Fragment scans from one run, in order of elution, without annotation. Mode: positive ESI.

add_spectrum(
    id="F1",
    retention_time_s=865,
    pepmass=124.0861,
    masses=[124.0858,107.0612],
    heights=[100.0,1.2]
)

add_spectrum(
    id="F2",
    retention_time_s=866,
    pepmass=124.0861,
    masses=[124.0860,116.9678],
    heights=[100.0,0.9]
)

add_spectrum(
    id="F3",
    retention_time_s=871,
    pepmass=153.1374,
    masses=[153.1355,125.1083,87.9712],
    heights=[100.0,9.7,7.8]
)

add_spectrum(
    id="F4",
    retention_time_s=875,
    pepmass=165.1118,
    masses=[123.0942,149.0775,150.0704,122.0849,148.0869,107.0607,125.0836,82.0641,121.9662,121.0674],
    heights=[100.0,100.0,82.5,75.0,75.0,65.0,60.0,57.5,37.5,35.0]
)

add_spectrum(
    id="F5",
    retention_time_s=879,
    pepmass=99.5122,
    masses=[97.0090,88.0050,98.0059,89.0068],
    heights=[100.0,42.1,18.1,6.7]
)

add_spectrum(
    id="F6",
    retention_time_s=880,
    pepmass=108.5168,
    masses=[98.0127,88.0025,106.0164,100.0130,105.0136,87.0060,94.8598],
    heights=[100.0,10.6,10.6,8.6,8.2,7.2,6.2]
)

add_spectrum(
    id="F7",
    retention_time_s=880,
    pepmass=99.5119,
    masses=[97.0086,88.0049,98.0069,89.0037,94.9430,78.9988,74.9364],
    heights=[100.0,51.1,19.6,10.0,3.8,3.2,2.8]
)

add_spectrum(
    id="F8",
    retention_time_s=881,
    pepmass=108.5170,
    masses=[98.0133,87.0059,96.0212,80.9290,96.0066,97.0011,98.9936,82.9317,105.0131,93.9553,99.0216],
    heights=[100.0,55.4,29.7,19.4,19.4,17.7,17.1,14.9,12.0,9.7,8.0]
)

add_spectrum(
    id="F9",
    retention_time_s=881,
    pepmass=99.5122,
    masses=[97.0098,96.0100,88.0054,89.0005,87.0053,79.0037,97.0388,98.0048],
    heights=[100.0,30.0,27.0,16.9,7.7,7.3,7.1,6.4]
)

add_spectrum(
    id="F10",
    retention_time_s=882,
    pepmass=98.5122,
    masses=[96.0093,87.0049,97.0084,88.0046,74.9399,89.9630,96.0604],
    heights=[100.0,95.9,51.7,25.8,9.8,8.2,7.0]
)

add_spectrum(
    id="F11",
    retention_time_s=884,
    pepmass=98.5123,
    masses=[96.0096,87.0047,97.0090,83.0917,77.0006,86.0094,88.0205,90.9426,82.9935],
    heights=[100.0,80.6,17.1,11.0,9.2,8.7,8.1,6.1,3.8]
)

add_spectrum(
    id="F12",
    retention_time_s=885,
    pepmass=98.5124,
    masses=[87.0054,96.0097,97.0102,88.0057,95.0167,87.0732,78.0022,90.9500],
    heights=[100.0,93.5,20.7,12.8,9.4,8.6,5.5,4.7]
)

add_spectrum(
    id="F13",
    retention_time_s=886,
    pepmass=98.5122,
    masses=[96.0098,87.0043,95.0097,88.0017,86.0048,97.0095,78.0013,90.9473],
    heights=[100.0,63.1,8.3,5.9,5.4,4.6,3.8,3.1]
)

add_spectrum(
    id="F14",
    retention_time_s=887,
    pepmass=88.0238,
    masses=[86.0088,77.9990,77.0240],
    heights=[100.0,51.0,23.5]
)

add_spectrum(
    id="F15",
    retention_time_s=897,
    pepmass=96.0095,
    masses=[87.0050,96.0097,77.9997,90.9485,86.0061,89.9375,89.9672,84.9417,79.0032,89.0031],
    heights=[100.0,52.0,19.8,17.5,13.3,3.6,3.1,2.6,2.3,2.3]
)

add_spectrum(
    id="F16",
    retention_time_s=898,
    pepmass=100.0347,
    masses=[87.0041,96.0100,88.0034,90.9487,78.0008,97.0034,89.0025,76.9352,87.0278,87.1126],
    heights=[100.0,62.4,12.7,9.0,7.6,5.1,4.7,4.5,2.2,2.2]
)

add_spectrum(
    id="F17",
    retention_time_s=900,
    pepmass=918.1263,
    masses=[677.9747,789.9911,657.9710,565.9643,321.9248,452.9494,543.9503,247.9328,790.9949,319.9337,199.9440,523.9764,563.9611,173.9964,339.9355,637.9615,299.9323,342.9246,753.4496,320.9279,453.9384,108.0279],
    heights=[100.0,100.0,58.9,56.4,28.6,22.6,21.8,19.4,16.9,16.1,14.9,14.9,14.9,14.1,14.1,13.7,13.3,13.3,13.3,12.9,12.9,12.5]
)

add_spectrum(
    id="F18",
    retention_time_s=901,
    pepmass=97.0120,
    masses=[87.0052,78.0038,90.9475,97.0103,88.0052,95.0129,78.9999,81.9365,86.0051,91.0770,92.0403,85.0023],
    heights=[100.0,9.8,9.6,6.1,5.5,5.4,4.5,3.3,3.2,2.2,2.2,2.1]
)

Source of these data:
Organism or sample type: Citrus sinensis
Acquired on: maXis 4G
Sample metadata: material: leaf; extract: ethanol (100%)
Title: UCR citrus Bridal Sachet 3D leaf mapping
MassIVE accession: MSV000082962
